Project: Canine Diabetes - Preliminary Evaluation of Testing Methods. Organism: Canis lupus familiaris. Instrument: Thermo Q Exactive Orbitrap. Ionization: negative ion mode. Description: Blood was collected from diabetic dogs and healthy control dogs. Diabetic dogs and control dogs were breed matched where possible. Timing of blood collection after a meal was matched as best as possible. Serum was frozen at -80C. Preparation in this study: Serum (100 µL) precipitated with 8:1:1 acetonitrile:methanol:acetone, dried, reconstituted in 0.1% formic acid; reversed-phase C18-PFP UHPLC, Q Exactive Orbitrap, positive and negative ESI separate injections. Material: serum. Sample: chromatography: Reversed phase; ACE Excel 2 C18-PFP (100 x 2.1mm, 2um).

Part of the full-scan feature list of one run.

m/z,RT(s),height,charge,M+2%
336.8585,4,6.1e4,-,-
472.8334,4,4.6e4,-,-
145.9313,4,4.3e4,-,-
104.9288,4,3.5e4,-,-
326.9032,4,4.5e5,-,-
310.9310,4,3.1e5,-,-
132.8679,4,3.0e5,-,-
134.8654,4,2.8e5,-,-
178.9777,4,2.6e5,-,-
128.9597,4,2.2e5,-,-
378.9183,4,2.1e5,-,-
102.9488,4,1.9e5,-,-
240.9109,4,1.5e5,-,-
121.0295,4,1.5e5,-,-
143.9238,4,1.3e5,-,-
140.9862,4,1.3e5,-,-
113.9808,4,1.2e5,-,-
139.8972,4,1.2e5,-,-
136.8629,4,1.0e5,-,-
137.0243,4,9.6e4,-,-
332.9219,4,8.9e4,-,-
264.9344,4,8.6e4,-,-
308.8637,4,8.5e4,-,-
446.9056,4,8.4e4,-,-
232.9146,4,8.4e4,-,-
213.0546,4,6.6e4,-,-
145.9418,4,6.1e4,-,-
257.9184,4,6.0e4,-,-
145.9189,4,5.4e4,-,-
300.9030,4,5.1e4,-,-
388.8756,4,5.0e4,-,-
323.9026,4,4.6e4,-,-
377.0052,4,4.1e4,-,-
256.9206,4,3.0e4,-,-
143.9390,5,4.2e5,-,-
125.0357,5,3.4e5,-,-
107.0250,5,2.9e5,-,-
111.0200,5,2.8e5,-,-
164.9570,5,2.4e5,-,-
152.0465,5,1.9e5,-,-
123.0201,5,1.9e5,-,-
140.0467,5,1.8e5,-,-
231.9316,5,1.8e5,1,-
127.0514,5,1.5e5,-,-
95.0248,5,1.4e5,-,-
121.0408,5,1.3e5,-,-
164.0468,5,1.3e5,-,-
137.0357,5,1.3e5,-,-
97.0405,5,9.8e4,-,-
150.9828,5,9.6e4,-,-
255.9162,5,8.5e4,-,-
186.9320,5,7.2e4,-,-
207.9312,5,6.8e4,-,-
154.9743,5,6.8e4,-,-
177.8999,5,6.6e4,-,-
140.9394,5,6.1e4,-,-
299.9187,5,4.7e4,-,-
99.9488,5,4.5e4,-,-
196.8942,5,3.7e4,-,-
171.9566,5,2.8e4,-,-
130.0146,5,4.3e5,-,-
103.0034,5,3.1e5,-,-
84.0086,5,2.5e5,-,-
124.0278,5,1.9e5,-,-
114.0196,5,1.7e5,-,-
98.0245,5,1.2e5,-,-
157.0255,5,1.0e5,-,-
102.0195,5,9.7e4,-,-
96.0088,5,7.6e4,-,-
139.0150,5,6.9e4,-,-
127.0150,5,6.2e4,-,-
72.0085,5,4.2e4,-,-
188.9129,5,3.3e5,-,-
199.9812,5,1.0e5,-,-
171.9105,5,7.3e4,-,-
229.9158,5,7.0e4,-,-
254.8844,5,5.1e4,-,-
234.9025,5,3.3e4,-,-
126.9440,5,2.9e4,-,-
290.8608,5,2.8e4,-,-
178.8840,5,1.4e5,-,-
344.8798,5,8.1e4,-,-
227.9004,5,4.5e4,-,-
91.9986,5,3.2e4,-,-
305.9417,5,3.1e4,-,-
261.9517,5,2.8e4,-,-
317.8958,5,2.8e4,-,-
185.9131,6,1.2e5,-,-
204.0514,6,2.9e4,-,-
101.0242,6,1.4e5,-,-
149.0090,6,5.2e4,-,-
115.0401,6,3.3e4,-,-
164.9272,6,3.6e5,-,-
166.9243,6,1.1e5,-,-
197.0221,6,6.1e4,-,-
105.0191,6,5.0e4,-,-
115.9908,6,3.5e4,-,-
197.8079,7,1.5e5,-,-
195.8109,7,1.3e5,-,-
199.8050,7,6.6e4,-,-
154.8984,7,4.4e4,-,-
154.9282,7,3.3e4,-,-
140.0352,7,2.8e4,-,-
162.8391,8,4.6e5,1,33
92.0250,8,3.8e5,-,-
138.0309,8,1.2e5,-,-
97.0039,8,4.5e4,-,-
165.9059,8,3.7e4,-,-
156.8952,8,3.5e4,-,-
186.0020,8,3.4e4,-,-
137.9808,8,3.3e4,-,-
71.0132,8,2.8e4,-,-
113.0242,9,5.3e4,-,-
128.0354,9,5.1e4,-,-
180.8810,9,4.6e4,-,-
252.9068,9,3.7e4,-,-
158.8467,9,3.4e4,-,-
201.0151,9,3.3e4,-,-
230.8984,9,2.9e4,-,-
255.8220,10,6.3e4,-,-
182.9877,10,3.3e4,-,-
103.0146,10,1.6e5,-,-
75.0082,10,1.2e5,-,-
132.9699,10,4.1e4,-,-
124.0040,10,3.2e4,-,-
153.9468,11,5.3e4,-,-
99.0084,12,4.1e4,-,-
112.9990,13,2.5e5,-,-
100.9879,13,8.3e4,-,-
127.9990,13,3.5e4,-,-
189.9992,13,4.2e4,-,-
88.9011,13,3.4e4,-,-
155.9439,13,3.0e4,-,-
312.8953,13,2.8e4,-,-
115.0148,14,5.0e4,-,-
101.9750,14,3.8e4,-,-
221.9408,15,7.6e4,-,-
133.0142,16,1.1e5,-,-
231.9552,16,4.5e4,-,-
257.8191,17,6.1e4,-,-
208.9468,18,4.7e4,-,-
138.9649,18,3.8e4,-,-
198.9363,18,1.6e5,-,-
176.9359,18,6.6e4,-,-
88.9652,19,1.7e5,-,-
88.8992,19,8.6e4,-,-
93.0075,21,5.8e4,-,-
118.9873,22,4.7e4,-,-
92.9743,22,4.6e4,-,-
178.9834,25,1.7e5,-,-
88.8988,25,7.4e4,-,-
89.0752,26,9.9e4,-,-
148.9546,27,8.4e4,-,-
186.9648,28,1.5e5,-,-
96.9693,29,4.1e5,-,-
196.9206,30,7.2e4,-,-
278.9799,30,3.8e4,-,-
246.9705,30,3.5e4,-,-
118.9655,31,3.1e4,-,-
134.9939,32,1.4e5,-,-
100.9879,32,9.2e4,-,-
89.0098,32,1.7e5,-,-
232.9027,33,3.5e5,-,-
322.8978,33,1.9e5,1,-
92.0067,33,1.2e5,-,-
298.9166,34,2.5e5,-,-
197.8079,34,1.7e5,-,-
232.9744,34,1.4e5,-,-
195.8109,34,1.4e5,-,-
199.8050,34,8.9e4,-,-
314.9192,34,6.8e4,-,-
231.8946,34,4.4e4,-,-
231.9781,34,3.5e4,-,-
222.9356,35,1.1e5,-,-
204.9795,35,9.3e4,-,-
132.9950,35,7.2e4,-,-
205.8396,35,6.9e4,-,-
270.9288,35,4.0e4,-,-
266.9448,35,3.9e4,-,-
168.9489,35,3.8e4,-,-
190.9412,35,2.9e4,-,-
166.9329,35,2.8e4,-,-
146.9611,35,4.4e5,-,-
206.9725,35,3.7e5,-,-
172.9405,35,3.6e5,1,-
418.9029,35,2.4e5,-,-
216.9299,35,1.8e5,-,-
256.9550,35,1.6e5,-,-
132.8679,35,1.4e5,-,-
134.8654,35,1.4e5,-,-
150.9628,35,1.2e5,-,-
204.9569,35,1.1e5,-,-
160.9762,35,1.1e5,-,-
130.9836,35,9.1e4,-,-
148.9671,35,8.8e4,-,-
230.9366,35,6.9e4,-,-
230.9554,35,6.5e4,-,-
207.8367,35,6.4e4,-,-
240.8968,35,5.7e4,-,-
136.8630,35,5.2e4,-,-
292.9456,35,5.1e4,-,-
254.9398,35,5.0e4,-,-
152.9585,35,3.4e4,-,-
376.8884,35,3.3e4,-,-
228.9600,36,3.5e5,-,-
150.9828,36,2.6e5,-,-
222.9471,36,9.8e4,-,-
284.9175,36,9.5e4,-,-
286.9340,36,5.7e4,-,-
328.9077,36,5.7e4,-,-
330.9241,36,5.3e4,-,-
230.8985,36,2.8e4,-,-
310.9313,37,3.2e5,-,-
152.9785,37,2.7e5,-,-
128.9805,37,2.6e5,-,-
226.9658,37,2.0e5,-,-
178.9573,37,1.9e5,-,-
294.9533,37,1.5e5,-,-
123.9020,37,1.2e5,-,-
340.9368,37,1.0e5,-,-
172.9704,37,8.0e4,-,-
244.9288,37,7.3e4,-,-
211.9812,37,7.0e4,-,-
199.9813,37,4.6e4,-,-
250.9426,37,4.3e4,-,-
218.9698,37,4.2e4,-,-
334.9239,38,4.2e5,1,-
378.9182,38,3.6e5,-,-
114.9361,38,2.2e5,-,-
362.9405,38,2.0e5,-,-
116.9344,38,1.0e5,-,-
155.9914,38,7.9e4,-,-
184.9702,38,6.8e4,-,-
356.9056,38,5.8e4,-,-
129.9758,38,4.7e4,-,-
113.9808,39,1.2e5,-,-
128.9597,39,3.6e5,-,-
512.8790,39,2.8e5,-,-
164.9095,41,4.1e5,-,-
350.7648,41,3.5e5,-,-
344.7311,42,4.6e5,-,-
168.8575,43,4.5e5,-,-
355.0885,43,4.0e5,-,-
127.0514,43,2.4e5,-,-
73.0287,43,1.5e5,-,-
128.9830,44,4.5e5,-,-
233.0242,44,4.4e5,-,-
216.6929,44,2.9e5,-,-
391.0666,44,2.6e5,-,-
105.0190,44,2.2e5,-,-
79.9563,44,2.2e5,-,-
118.0271,45,4.4e5,-,-
111.0086,45,4.3e5,-,-
150.0229,45,1.8e5,-,-
381.0846,45,4.6e5,-,-
242.0517,45,4.0e5,-,-
247.0228,45,4.0e5,-,-
305.0547,45,3.9e5,-,-
174.0168,45,3.5e5,-,-
409.0800,45,3.3e5,-,-
554.1581,45,4.5e5,-,-
140.9863,45,3.5e5,-,-
136.0074,45,3.0e5,-,-
225.9864,45,2.8e5,-,-
365.0901,45,2.6e5,-,-
185.0035,45,2.4e5,-,-
205.0838,46,3.0e5,-,-
351.0738,46,2.8e5,-,-
382.1036,46,2.3e5,-,-
125.9908,46,2.3e5,-,-
350.0303,46,2.0e5,-,-
131.9985,46,4.5e5,-,-
128.0355,46,3.6e5,-,-
167.0120,46,3.1e5,-,-
94.9804,46,3.0e5,-,-
252.0661,46,2.6e5,-,-
146.8668,46,2.6e5,-,-
168.9813,46,2.4e5,-,-
300.0394,46,1.9e5,-,-
204.9794,46,1.8e5,-,-
290.0061,47,4.4e5,-,-
221.9975,47,3.9e5,-,-
278.0560,47,3.5e5,-,-
307.1153,47,3.1e5,-,-
182.9502,47,3.0e5,-,-
202.0122,47,2.4e5,-,-
144.8697,47,2.2e5,-,-
166.0346,47,2.1e5,-,-
139.0070,47,2.1e5,-,-
280.1039,47,2.0e5,-,-
166.0179,47,1.6e5,-,-
175.0850,47,1.6e5,-,-
343.0895,47,1.3e5,-,-
154.9283,47,1.2e5,-,-
196.0289,47,1.1e5,-,-
164.8361,47,3.6e5,-,-
201.8023,47,3.2e5,-,-
264.0835,47,3.2e5,-,-
154.9189,47,2.7e5,-,-
125.0245,47,1.7e5,-,-
227.0662,47,1.2e5,-,-
366.0574,47,1.2e5,-,-
136.8629,47,1.0e5,-,-
204.9055,47,9.8e4,-,-
253.0495,47,9.4e4,-,-
90.0273,47,8.5e4,-,-
225.0250,48,4.4e5,-,-
166.0289,48,3.6e5,-,-
188.0314,48,3.4e5,-,-
119.9471,48,2.6e5,-,-
149.0092,48,2.4e5,-,-
156.0293,48,2.1e5,-,-
112.0153,48,2.0e5,-,-
155.0212,48,1.7e5,-,-
213.9849,48,1.4e5,-,-
84.0087,48,1.0e5,-,-
196.9102,48,8.3e4,-,-
121.9440,48,7.6e4,-,-
102.0276,48,6.4e4,-,-
116.0353,48,6.3e4,-,-
140.0101,49,2.8e5,-,-
102.0557,49,2.5e5,-,-
132.8680,49,2.5e5,-,-
130.0227,49,1.8e5,-,-
387.1140,49,1.7e5,-,-
214.0389,49,1.5e5,-,-
398.0937,49,1.4e5,-,-
148.0252,49,5.9e4,-,-
274.9506,49,4.7e4,-,-
387.0406,49,4.5e4,-,-
84.9507,49,4.2e5,-,-
184.0745,49,4.0e5,-,-
235.0096,49,3.0e5,-,-
310.0777,49,2.6e5,-,-
347.0747,49,2.3e5,-,-
253.0198,49,1.8e5,-,-
189.0880,49,1.5e5,-,-
175.0721,49,1.1e5,-,-
140.9128,49,9.4e4,-,-
128.9806,49,9.3e4,-,-
266.0876,49,8.2e4,-,-
632.2038,49,7.5e4,-,-
202.9695,49,6.6e4,-,-
194.9289,49,6.1e4,-,-
236.0773,49,5.1e4,-,-
189.0405,49,4.8e4,-,-
170.8710,49,4.5e4,-,-
172.8683,49,4.3e4,-,-
122.9466,49,4.2e4,-,-
237.0147,49,3.8e4,-,-
123.9020,49,3.8e4,-,-
251.0052,49,3.7e4,-,-
194.1033,50,4.2e5,-,-
152.9863,50,3.2e5,-,-
273.1204,50,3.1e5,-,-
318.9917,50,3.0e5,-,-
114.0196,50,2.7e5,-,-
387.0780,50,1.1e5,-,-
127.0515,50,8.2e4,-,-
210.0077,50,8.1e4,-,-
286.9552,50,6.1e4,-,-
131.0099,50,6.0e4,-,-
180.8811,50,5.7e4,-,-
302.9972,50,5.3e4,-,-
92.0251,50,5.3e4,-,-
145.0506,50,5.3e4,-,-
137.9865,50,4.8e4,-,-
115.9989,50,4.7e4,-,-
481.0450,50,4.4e4,-,-
101.0072,50,4.1e4,-,-
189.9992,50,3.9e4,-,-
127.9990,50,3.9e4,-,-
164.9272,51,3.4e5,-,-
171.0428,51,2.4e5,-,-
178.8842,51,1.6e5,-,-
329.0725,51,1.6e5,-,-
304.9819,51,1.2e5,-,-
264.1092,51,1.1e5,-,-
340.9738,51,1.1e5,-,-
211.0282,51,9.5e4,-,-
114.0560,51,9.1e4,-,-
259.9860,51,7.9e4,-,-
252.9069,51,7.0e4,-,-
136.9323,51,7.0e4,-,-
236.9700,51,7.0e4,-,-
255.0722,51,7.0e4,-,-
290.9671,51,6.3e4,-,-
100.0400,51,6.1e4,-,-
203.0674,51,6.1e4,-,-
158.0457,51,5.9e4,-,-
162.9119,51,4.2e4,-,-
247.0420,51,4.1e4,-,-
427.0260,51,3.8e4,-,-
263.0590,51,3.7e4,-,-
296.9840,51,3.4e4,-,-
99.0196,51,3.3e4,-,-
261.0225,51,3.3e4,-,-
149.9865,51,3.2e4,-,-
126.9438,51,3.0e4,-,-
142.0144,51,2.9e4,-,-
